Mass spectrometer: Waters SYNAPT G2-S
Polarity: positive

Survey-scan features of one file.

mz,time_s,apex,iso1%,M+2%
184.1695,1052,5.4e2,-,-
401.9829,1052,5.0e2,-,-
839.7811,1052,4.8e2,-,-
147.0653,1052,4.4e2,-,-
174.0903,1056,6.4e2,-,-
668.6191,1056,4.9e2,-,-
268.2980,1056,4.5e2,-,-
221.1379,1056,4.0e2,-,-
803.6519,1060,5.1e2,-,-
170.1175,1064,7.2e2,-,-
768.6962,1064,6.6e2,-,-
728.5867,1064,6.2e2,-,-
179.1177,1064,5.5e2,-,-
751.2058,1064,5.3e2,-,-
781.7030,1064,5.3e2,-,-
357.2110,1064,5.2e2,-,-
829.6644,1064,4.7e2,-,-
208.1331,1064,4.2e2,-,-
795.7171,1072,6.7e2,-,-
149.0447,1072,6.4e2,-,-
227.2005,1072,6.4e2,-,-
311.2061,1072,5.9e2,-,-
305.1854,1072,5.5e2,-,-
815.6509,1072,5.5e2,-,-
672.5181,1072,4.8e2,-,-
109.1009,1072,4.5e2,-,-
702.2073,1072,3.9e2,-,-
292.1895,1077,6.9e2,-,-
149.0958,1077,5.6e2,-,-
349.3284,1077,5.5e2,-,-
846.6997,1077,5.1e2,-,-
672.5259,1077,4.9e2,-,-
299.1611,1077,4.5e2,-,-
285.0246,1077,3.5e2,-,-
306.3010,1080,5.4e2,-,-
700.5604,1080,5.4e2,-,-
780.2364,1080,5.0e2,-,-
127.1120,1080,3.7e2,-,-
837.7468,1085,5.9e2,-,-
570.5946,1085,5.3e2,-,-
755.6137,1085,4.6e2,-,-
590.4180,1085,3.4e2,-,-
402.3557,1089,5.9e2,-,-
740.4565,1089,4.9e2,-,-
833.7234,1089,4.5e2,-,-
222.0838,1089,4.4e2,-,-
787.6030,1092,6.8e2,-,-
324.2018,1092,5.5e2,-,-
546.3972,1092,5.1e2,-,-
402.4086,1092,4.9e2,-,-
268.9941,1092,4.3e2,-,-
319.2822,1092,4.3e2,-,-
123.0810,1092,3.9e2,-,-
155.1168,1092,3.1e2,-,-
198.9904,1097,7.2e2,-,-
831.6831,1097,6.7e2,-,-
520.3264,1097,5.9e2,-,-
347.3118,1097,5.0e2,-,-
766.6859,1097,5.0e2,-,-
101.0596,1097,4.9e2,-,-
133.1021,1097,4.7e2,-,-
436.3558,1097,4.6e2,-,-
565.5652,1097,3.6e2,-,-
540.4428,1101,7.0e2,-,-
644.4899,1101,5.3e2,-,-
147.0655,1101,5.1e2,-,-
628.4936,1101,5.0e2,-,-
311.2671,1101,4.8e2,-,-
164.1069,1105,6.4e2,-,-
570.4547,1105,6.2e2,-,-
248.0583,1105,6.2e2,-,-
163.0974,1105,5.1e2,-,-
208.0324,1105,5.1e2,-,-
521.1334,1105,4.6e2,-,-
758.5671,1105,4.3e2,-,-
137.0960,1105,4.1e2,-,-
752.6396,1105,3.5e2,-,-
523.5983,1109,7.0e2,-,-
688.5117,1109,6.3e2,-,-
418.0335,1109,5.7e2,-,-
459.2770,1109,5.3e2,-,-
225.1600,1109,4.9e2,-,-
502.3706,1109,4.7e2,-,-
371.1048,1109,4.5e2,-,-
209.0292,1109,3.7e2,-,-
845.6891,1114,6.3e2,-,-
665.4556,1114,5.5e2,-,-
751.5180,1114,4.4e2,-,-
191.0007,1114,4.4e2,-,-
540.1605,1114,4.3e2,-,-
388.2528,1117,7.1e2,-,-
431.0832,1117,6.9e2,-,-
477.3003,1117,5.8e2,-,-
265.0193,1117,4.3e2,-,-
701.4087,1117,4.1e2,-,-
267.9951,1121,7.1e2,-,-
327.9648,1126,6.7e2,-,-
184.1806,1126,6.2e2,-,-
590.4230,1126,5.1e2,-,-
237.1573,1126,5.1e2,-,-
